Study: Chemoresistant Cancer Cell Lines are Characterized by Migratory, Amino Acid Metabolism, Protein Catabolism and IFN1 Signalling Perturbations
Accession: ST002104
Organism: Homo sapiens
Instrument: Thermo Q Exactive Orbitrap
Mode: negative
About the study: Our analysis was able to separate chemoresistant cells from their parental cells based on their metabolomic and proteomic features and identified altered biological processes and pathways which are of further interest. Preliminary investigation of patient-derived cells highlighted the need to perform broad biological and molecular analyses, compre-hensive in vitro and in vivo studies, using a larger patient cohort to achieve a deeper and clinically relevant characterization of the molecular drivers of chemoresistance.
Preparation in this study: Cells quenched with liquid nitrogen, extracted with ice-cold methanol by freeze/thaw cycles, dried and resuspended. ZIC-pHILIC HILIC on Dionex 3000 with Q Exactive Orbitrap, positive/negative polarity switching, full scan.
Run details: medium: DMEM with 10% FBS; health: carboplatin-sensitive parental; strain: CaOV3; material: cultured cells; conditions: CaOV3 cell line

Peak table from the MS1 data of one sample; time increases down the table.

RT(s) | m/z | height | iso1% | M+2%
1620 | 316.7258 | 1.5e6 | - | -
1620 | 234.7610 | 1.3e6 | - | -
1620 | 230.7658 | 9.5e5 | - | -
1620 | 227.7931 | 8.5e5 | - | -
1620 | 210.9312 | 6.7e5 | - | -
1621 | 169.8337 | 1.4e6 | - | -
1621 | 167.8364 | 1.0e6 | - | -
1621 | 170.9965 | 9.1e5 | - | -
1621 | 405.6586 | 8.8e5 | - | -
1621 | 399.6650 | 7.5e5 | - | -
1621 | 171.8313 | 7.0e5 | - | -
1623 | 301.7668 | 3.5e6 | 2 | -
1623 | 171.1387 | 9.6e5 | 12 | -
1623 | 307.7606 | 9.2e5 | - | -
1623 | 157.1230 | 5.9e5 | 14 | -
1624 | 392.6972 | 2.3e6 | 7 | 80
1624 | 336.8979 | 1.1e6 | 22 | -
1624 | 390.6992 | 1.0e6 | - | -
1624 | 481.6297 | 7.8e5 | - | -
1624 | 483.6278 | 7.4e5 | - | -
1624 | 396.6930 | 7.3e5 | - | -
1624 | 185.1544 | 6.9e5 | 11 | -
1624 | 95.9799 | 1.8e6 | - | -
1624 | 276.9311 | 1.7e6 | 14 | -
1624 | 250.9472 | 1.5e6 | - | -
1624 | 174.9466 | 1.5e6 | - | -
1624 | 328.9243 | 1.3e6 | 21 | -
1624 | 258.9205 | 1.3e6 | - | -
1624 | 96.9771 | 1.2e6 | - | -
1624 | 198.9541 | 1.1e6 | - | -
1624 | 406.9013 | 9.8e5 | 20 | -
1625 | 383.7316 | 1.8e6 | 5 | 63
1625 | 130.9309 | 1.6e6 | - | -
1625 | 138.9872 | 1.1e6 | - | -
1625 | 191.0193 | 1.0e6 | - | -
1625 | 381.7336 | 9.8e5 | - | -
1625 | 474.6616 | 6.8e5 | - | -
1625 | 472.6636 | 5.8e5 | - | -
1626 | 172.9698 | 1.7e6 | - | -
1626 | 194.9459 | 7.0e5 | - | -
1627 | 308.0566 | 9.6e5 | 11 | -
1627 | 132.9291 | 7.6e5 | - | -
1627 | 197.9996 | 6.8e5 | - | -
1628 | 94.9927 | 2.5e6 | - | -
1628 | 152.5343 | 1.8e6 | - | -
1628 | 366.9895 | 1.1e6 | - | -
1628 | 184.4947 | 6.8e5 | - | -
1629 | 197.0006 | 1.5e6 | 18 | -
1629 | 183.4956 | 1.3e6 | 15 | -
1629 | 368.9871 | 6.1e5 | - | -
1631 | 120.9721 | 6.0e5 | - | -
1632 | 367.9971 | 1.4e6 | - | -
1632 | 269.2118 | 7.8e5 | - | -
1632 | 369.9950 | 6.4e5 | - | -
1633 | 549.3047 | 1.3e6 | 33 | -
1633 | 775.4725 | 1.1e6 | 39 | -
1634 | 515.3316 | 3.4e6 | - | -
1634 | 257.2389 | 6.3e5 | - | -
1636 | 292.8011 | 4.1e6 | - | -
1636 | 168.0498 | 7.3e5 | - | -
1636 | 516.3335 | 6.5e5 | - | -
1637 | 296.7973 | 2.4e6 | - | -
1638 | 288.1556 | 1.1e6 | 19 | -
1638 | 137.0241 | 8.1e5 | - | -
1640 | 217.9965 | 1.4e6 | - | -
1640 | 104.9998 | 1.1e6 | - | -
1640 | 167.0576 | 8.4e5 | - | -
1641 | 218.9928 | 2.0e6 | - | -
1641 | 286.2381 | 1.2e6 | - | -
1642 | 189.1313 | 1.2e6 | - | -
1643 | 237.1240 | 1.3e6 | 16 | -
1643 | 271.2275 | 7.9e5 | 21 | -
1644 | 235.1209 | 1.2e6 | 21 | -
1644 | 451.3032 | 6.2e5 | - | -
1644 | 160.0764 | 5.9e5 | - | -
1645 | 286.1767 | 1.2e6 | 18 | -
1645 | 269.2481 | 1.9e6 | 19 | -
1645 | 221.1544 | 1.4e6 | 17 | -
1645 | 182.0091 | 1.2e6 | - | -
1645 | 292.1914 | 1.1e6 | - | -
1645 | 281.2481 | 9.2e5 | - | -
1645 | 297.2429 | 8.7e5 | - | -
1645 | 229.2074 | 6.5e5 | - | -
1645 | 738.5116 | 6.4e5 | - | -
1645 | 220.1463 | 6.2e5 | - | -
1646 | 96.9693 | 3.5e6 | - | -
1646 | 381.2025 | 2.2e6 | 22 | -
1646 | 213.1856 | 1.8e6 | 15 | -
1646 | 512.3440 | 1.3e6 | - | -
1646 | 151.0398 | 9.1e5 | - | -
1646 | 287.1608 | 6.5e5 | - | -
1648 | 225.1838 | 5.8e5 | - | -
1649 | 235.1699 | 1.9e6 | - | -
1649 | 453.3338 | 1.8e6 | - | -
1650 | 761.5025 | 5.7e5 | 50 | -
1651 | 713.4721 | 7.8e5 | - | -
1653 | 397.2254 | 1.2e6 | - | -
1653 | 299.2585 | 5.7e5 | 26 | -
1654 | 241.2169 | 5.0e6 | 18 | -
1654 | 265.1474 | 4.7e6 | 16 | 7
1654 | 353.1995 | 1.9e6 | 23 | -
1654 | 717.4829 | 1.6e6 | 40 | 18
1655 | 309.1735 | 2.6e6 | 20 | 19
1655 | 221.8616 | 9.6e5 | - | -
1655 | 441.2517 | 7.4e5 | - | -
1655 | 253.2168 | 6.0e5 | 18 | -
1655 | 261.1371 | 1.5e6 | - | -
1655 | 219.8635 | 1.1e6 | - | -
1655 | 232.0432 | 5.7e5 | - | -
1657 | 490.3049 | 6.3e5 | - | -
1664 | 285.7988 | 7.0e5 | - | -
1668 | 585.2029 | 1.2e6 | 32 | 107
1677 | 403.6605 | 2.3e6 | - | -
1677 | 405.6584 | 1.3e6 | - | -
1677 | 399.6649 | 9.5e5 | - | -
1677 | 492.5933 | 7.9e5 | - | -
1677 | 490.5954 | 5.9e5 | - | -
1679 | 98.9335 | 1.0e6 | - | -
1681 | 96.9353 | 2.5e6 | - | -
1681 | 472.6293 | 1.4e6 | - | -
1684 | 476.6253 | 8.4e5 | - | -
1687 | 401.6627 | 2.5e6 | - | -
1687 | 474.6274 | 1.4e6 | - | -
1692 | 96.9353 | 4.9e6 | - | -
1709 | 121.9306 | 6.9e5 | - | -
1728 | 180.8640 | 9.1e5 | - | -
1730 | 258.7980 | 1.5e6 | - | -
1731 | 256.7997 | 1.2e6 | - | -
1733 | 176.8676 | 4.5e6 | - | -
1734 | 305.7278 | 2.6e6 | - | -
1734 | 301.7322 | 1.7e6 | - | -
1734 | 141.9204 | 1.4e6 | - | -
1734 | 294.7297 | 6.4e5 | - | -
1735 | 189.8643 | 1.6e6 | - | -
1735 | 143.9185 | 7.6e5 | - | -
1735 | 250.8167 | 6.7e5 | - | -
1737 | 260.7959 | 7.6e5 | - | -
1738 | 178.8658 | 3.9e6 | - | -
1739 | 210.8631 | 1.2e6 | - | -
1739 | 212.8613 | 1.1e6 | - | -
1739 | 139.8967 | 6.3e5 | - | -
1740 | 209.8273 | 4.1e6 | - | -
1740 | 196.8316 | 2.4e6 | - | -
1740 | 394.6601 | 1.1e6 | - | -
1742 | 98.9666 | 7.7e5 | - | -
1745 | 303.7301 | 3.5e6 | - | -
1745 | 392.6626 | 1.2e6 | - | -
1745 | 307.7256 | 1.0e6 | - | -
1745 | 396.6580 | 7.5e5 | - | -
1746 | 274.8005 | 7.2e5 | - | -
1746 | 248.8191 | 5.8e5 | - | -
1748 | 198.8294 | 1.0e6 | - | -
1749 | 241.8166 | 5.8e5 | - | -
1751 | 204.8376 | 7.0e5 | - | -
1757 | 257.7847 | 8.5e5 | - | -
1758 | 89.0244 | 5.1e6 | - | -
1758 | 323.6937 | 3.1e6 | - | -
1758 | 316.6915 | 2.0e6 | - | -
1758 | 159.8865 | 1.6e6 | - | -
1758 | 319.6982 | 1.5e6 | - | -
1758 | 261.7800 | 8.2e5 | - | -
1759 | 194.8337 | 2.0e6 | - | -
1759 | 161.8842 | 1.1e6 | - | -
1761 | 228.8291 | 1.7e6 | - | -
1761 | 259.7824 | 1.4e6 | - | -
1761 | 89.0242 | 5.0e6 | - | -
1761 | 230.8270 | 1.9e6 | - | -
1763 | 89.0245 | 4.1e6 | - | -
1764 | 321.6960 | 3.1e6 | - | -
1764 | 325.6913 | 1.6e6 | - | -
1764 | 293.7692 | 6.3e5 | - | -
1766 | 232.8244 | 8.0e5 | - | -
1770 | 414.6239 | 7.8e5 | - | -
1775 | 312.6964 | 3.7e6 | - | -
1775 | 318.6889 | 6.0e5 | - | -
1777 | 218.7927 | 3.0e6 | - | -
1777 | 410.6283 | 1.0e6 | - | -
1778 | 314.6940 | 3.4e6 | - | -
1778 | 412.6260 | 1.2e6 | - | -
1778 | 410.5943 | 6.0e5 | - | -
1779 | 310.6984 | 1.8e6 | - | -
1782 | 89.0242 | 4.4e6 | - | -
1791 | 412.5925 | 6.8e5 | - | -
1792 | 89.0242 | 4.9e6 | - | -
1795 | 89.0242 | 4.6e6 | - | -
1804 | 630.3492 | 9.3e5 | - | -
1804 | 426.5621 | 5.8e5 | - | -
1807 | 89.0242 | 4.4e6 | - | -
1814 | 89.0242 | 4.5e6 | - | -
1815 | 98.9666 | 1.1e6 | - | -
1822 | 89.0242 | 4.5e6 | - | -
1826 | 632.3472 | 6.4e5 | - | -
1831 | 89.0242 | 4.0e6 | - | -
1831 | 536.4461 | 1.3e6 | - | -
1831 | 628.3518 | 1.0e6 | - | -
1831 | 524.4602 | 1.1e6 | - | -
1831 | 626.3540 | 7.6e5 | - | -
1833 | 89.0242 | 4.9e6 | - | -
1836 | 98.9335 | 2.9e6 | - | -
1844 | 132.8636 | 5.9e5 | - | -
1845 | 89.0242 | 4.4e6 | - | -
1856 | 89.0242 | 4.7e6 | - | -
1856 | 132.8635 | 6.3e5 | - | -
1865 | 96.9353 | 4.3e6 | - | -
1870 | 96.9353 | 4.7e6 | - | -
1875 | 96.9353 | 4.3e6 | - | -
1880 | 96.9353 | 4.1e6 | - | -
1889 | 89.0242 | 4.3e6 | - | -
1896 | 89.0242 | 4.5e6 | - | -
1898 | 96.9353 | 3.7e6 | - | -
1902 | 96.9353 | 4.0e6 | - | -
1910 | 96.9353 | 3.9e6 | - | -
1911 | 89.0242 | 4.6e6 | - | -
